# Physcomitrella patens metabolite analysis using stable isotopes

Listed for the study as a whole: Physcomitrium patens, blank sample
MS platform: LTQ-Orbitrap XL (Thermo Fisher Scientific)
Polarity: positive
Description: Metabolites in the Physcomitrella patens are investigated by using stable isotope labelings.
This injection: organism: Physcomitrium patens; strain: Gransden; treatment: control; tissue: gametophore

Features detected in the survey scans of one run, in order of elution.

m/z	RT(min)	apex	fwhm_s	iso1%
210.551	16.56	3.9e4	11	-
361.113	16.56	3.2e4	11	-
406.171	16.56	2.3e4	11	-
388.088	16.56	2.0e4	11	-
163.039	16.56	1.8e4	13	-
786.164	16.56	1.7e4	16	31
424.066	16.56	1.7e4	11	-
158.961	16.60	1.5e5	41	-
298.097	16.60	1.1e5	13	10
468.171	16.60	1.1e5	10	19
954.367	16.60	4.5e4	10	44
477.687	16.60	4.0e4	10	36
624.213	16.60	1.8e4	13	-
270.155	16.60	1.8e4	10	-
274.176	16.60	1.7e4	10	-
171.149	16.64	1.3e5	46	-
243.686	16.64	6.4e4	10	-
111.020	16.64	4.4e4	37	-
146.118	16.64	3.8e4	10	-
335.127	16.64	2.5e4	10	-
379.124	16.64	2.1e4	20	21
196.632	16.69	6.7e4	9	-
368.127	16.69	4.4e4	12	-
414.161	16.69	4.1e4	20	14
420.035	16.69	3.4e4	10	-
421.043	16.69	3.1e4	12	-
331.102	16.69	1.7e4	14	-
223.660	16.72	3.2e4	12	28
448.194	16.76	5.9e4	9	20
445.128	16.76	3.5e4	9	18
408.114	16.84	7.4e4	9	16
391.087	16.84	3.2e4	8	-
197.713	16.87	1.7e4	31	-
120.081	16.89	3.8e4	5	-
223.108	16.89	2.1e4	13	-
349.113	16.91	1.5e5	9	13
187.167	16.91	9.5e4	11	12
187.140	16.91	8.5e4	11	25
187.135	16.91	8.1e4	9	19
187.166	16.91	7.3e4	9	15
370.210	16.91	6.5e4	6	41
187.132	16.91	6.1e4	9	25
187.174	16.91	6.1e4	11	22
187.138	16.91	5.4e4	13	34
498.790	16.91	5.1e4	8	52
247.165	16.91	5.1e4	8	-
373.324	16.91	4.7e4	9	24
739.412	16.91	4.7e4	9	44
187.187	16.91	4.4e4	9	23
187.179	16.91	4.3e4	8	17
187.114	16.91	3.8e4	9	56
187.124	16.91	3.7e4	8	-
187.183	16.91	3.0e4	8	25
187.663	16.91	2.6e4	9	-
187.100	16.91	2.5e4	9	44
187.103	16.91	2.2e4	13	42
187.122	16.91	2.1e4	11	-
188.632	16.91	2.0e4	29	-
187.073	16.91	1.9e4	8	-
188.625	16.91	1.9e4	13	-
187.230	16.91	1.9e4	9	-
626.220	16.91	1.9e4	8	-
187.076	16.91	1.7e4	11	-
188.639	16.91	1.7e4	33	-
231.050	16.94	1.3e5	9	13
188.152	16.94	9.7e4	9	19
341.207	16.94	9.3e4	6	38
120.081	16.94	5.9e4	6	-
300.207	16.94	4.9e4	9	25
188.657	16.94	4.9e4	11	-
506.187	16.94	4.1e4	13	-
314.214	16.94	4.1e4	11	-
127.039	16.94	3.7e4	11	-
273.097	16.94	3.5e4	8	-
187.640	16.94	3.1e4	6	18
249.061	16.94	3.0e4	9	-
197.711	16.94	2.9e4	8	-
216.150	16.94	2.7e4	9	-
188.627	16.94	2.6e4	15	-
188.634	16.94	2.5e4	9	-
188.107	16.94	2.5e4	9	-
188.630	16.94	2.3e4	11	-
188.619	16.94	2.3e4	13	-
188.622	16.94	2.2e4	9	-
382.290	16.94	2.0e4	9	-
188.642	16.94	1.8e4	17	-
188.647	16.94	1.8e4	13	-
188.650	16.94	1.8e4	13	-
188.607	16.94	1.7e4	11	-
327.108	16.94	1.6e4	11	-
291.107	16.97	1.1e5	8	-
418.080	16.97	1.1e5	9	12
187.144	16.97	9.9e4	8	19
187.161	16.97	8.6e4	9	28
187.164	16.97	6.3e4	11	24
373.319	16.97	5.4e4	9	-
373.274	16.97	3.9e4	11	31
373.271	16.97	3.7e4	11	32
209.662	16.97	3.3e4	8	-
293.191	16.97	3.2e4	13	43
